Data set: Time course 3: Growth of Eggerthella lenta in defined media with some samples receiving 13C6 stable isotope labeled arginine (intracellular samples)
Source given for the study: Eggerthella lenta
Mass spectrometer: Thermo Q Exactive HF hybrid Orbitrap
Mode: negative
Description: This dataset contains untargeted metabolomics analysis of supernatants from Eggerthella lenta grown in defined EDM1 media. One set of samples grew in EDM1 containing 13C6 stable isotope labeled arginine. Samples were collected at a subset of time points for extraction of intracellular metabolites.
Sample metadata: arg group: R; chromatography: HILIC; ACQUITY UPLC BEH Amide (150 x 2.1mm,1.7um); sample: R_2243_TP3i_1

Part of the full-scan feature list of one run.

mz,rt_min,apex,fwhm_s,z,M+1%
335.8914,6.54,7.4e4,25,-,-
122.8941,6.54,2.9e4,6,-,-
122.9756,6.54,2.8e4,42,-,-
245.8951,6.54,2.1e4,13,-,-
186.8648,6.54,2.0e4,16,-,-
327.8596,6.54,1.9e4,20,-,-
130.8752,6.54,1.5e4,20,-,-
325.8626,6.55,6.3e4,20,-,-
145.8623,6.55,3.0e4,20,-,-
265.8775,6.55,2.4e4,20,-,-
273.8914,6.55,1.9e4,6,-,-
142.9818,6.55,1.8e4,40,-,-
212.0165,6.55,1.6e4,7,-,-
194.9060,6.55,1.4e4,3,-,-
172.8680,6.57,2.2e5,36,-,-
126.8811,6.57,2.2e5,5,-,-
317.8306,6.57,1.8e5,6,-,-
128.8782,6.57,1.2e5,23,-,-
160.8484,6.57,6.3e4,4,-,-
316.8330,6.57,2.8e4,3,-,-
160.8793,6.58,1.3e5,7,-,-
119.9470,6.58,8.5e4,39,-,-
160.8502,6.58,6.2e4,2,-,-
164.8741,6.58,3.2e4,3,-,-
221.9030,6.58,1.3e5,6,-,-
160.8065,6.58,1.1e5,5,-,-
162.8028,6.58,9.4e4,5,-,-
159.8452,6.58,7.7e4,10,-,-
222.8425,6.58,3.8e4,5,-,-
176.0387,6.58,2.9e4,6,-,-
177.8450,6.59,4.7e4,3,-,-
207.7830,6.59,3.8e4,3,-,-
195.0417,6.59,3.7e4,3,-,-
283.8174,6.61,1.8e5,8,-,-
301.8632,6.61,1.7e5,6,-,-
63.9560,6.61,1.7e5,5,-,-
285.8143,6.61,1.6e5,6,-,-
64.4553,6.61,1.5e5,5,-,-
132.9464,6.61,9.0e4,7,-,-
140.9759,6.61,7.5e4,4,-,-
91.0202,6.61,5.8e4,4,-,-
90.9883,6.61,5.6e4,9,-,-
217.8502,6.61,5.5e4,5,-,-
184.8767,6.61,5.3e4,5,-,-
254.8269,6.61,4.8e4,5,-,-
118.0510,6.62,1.8e5,17,-,-
234.8509,6.62,1.6e5,7,-,-
70.9461,6.62,1.1e5,7,-,-
222.8504,6.62,6.7e4,4,-,-
64.9555,6.62,4.7e4,4,-,-
262.8132,6.62,4.0e4,5,-,-
201.8351,6.62,3.6e4,4,-,-
195.8279,6.63,8.5e4,10,-,-
197.7880,6.63,7.5e4,11,-,-
295.8742,6.63,4.7e4,5,-,-
214.8800,6.63,4.1e4,6,-,-
164.8758,6.63,3.6e4,4,-,-
104.9125,6.64,2.8e4,5,-,-
130.0510,6.65,2.1e5,17,-,-
158.8629,6.65,1.8e5,3,-,-
255.8989,6.65,1.7e5,5,-,-
64.4564,6.65,1.0e5,6,-,-
215.8770,6.65,1.0e5,3,-,-
255.7435,6.65,7.9e4,6,-,-
191.8167,6.65,6.4e4,6,-,-
104.0354,6.65,5.8e4,42,-,-
64.9546,6.65,4.9e4,7,-,-
159.8606,6.65,4.5e4,9,-,-
257.7408,6.66,1.5e5,3,-,-
177.8368,6.66,1.2e5,5,-,-
63.9571,6.66,1.1e5,7,-,-
220.8534,6.66,9.8e4,8,-,-
72.9432,6.66,7.8e4,8,-,-
287.8112,6.66,7.4e4,11,-,-
223.8395,6.66,7.4e4,8,-,-
156.0667,6.66,6.6e4,19,-,-
220.8455,6.66,6.4e4,7,-,-
133.0668,6.66,6.2e4,19,-,-
196.5857,6.66,6.1e4,10,-,-
199.8230,6.66,5.0e4,11,-,-
265.8512,6.69,1.9e5,9,-,-
178.8339,6.69,1.4e5,7,-,-
140.8786,6.69,5.1e4,12,-,-
98.0248,6.70,1.5e5,24,-,-
129.0194,6.70,5.5e4,15,-,-
159.8545,6.70,4.7e4,5,-,-
96.9602,6.70,4.7e4,7,-,-
96.9221,6.70,4.4e4,3,-,-
122.9048,6.70,2.9e4,6,-,-
211.8310,6.71,2.0e5,8,-,-
181.8376,6.71,1.8e5,8,-,-
208.8371,6.71,1.1e5,9,-,-
129.0558,6.71,1.0e5,214,-,-
183.8346,6.71,8.3e4,6,-,-
129.0387,6.71,8.1e4,11,-,-
129.8672,6.71,6.1e4,3,-,-
91.0194,6.71,6.0e4,19,-,-
140.9861,6.71,5.9e4,7,-,-
154.9282,6.71,4.8e4,4,-,-
123.8779,6.71,3.5e4,4,-,-
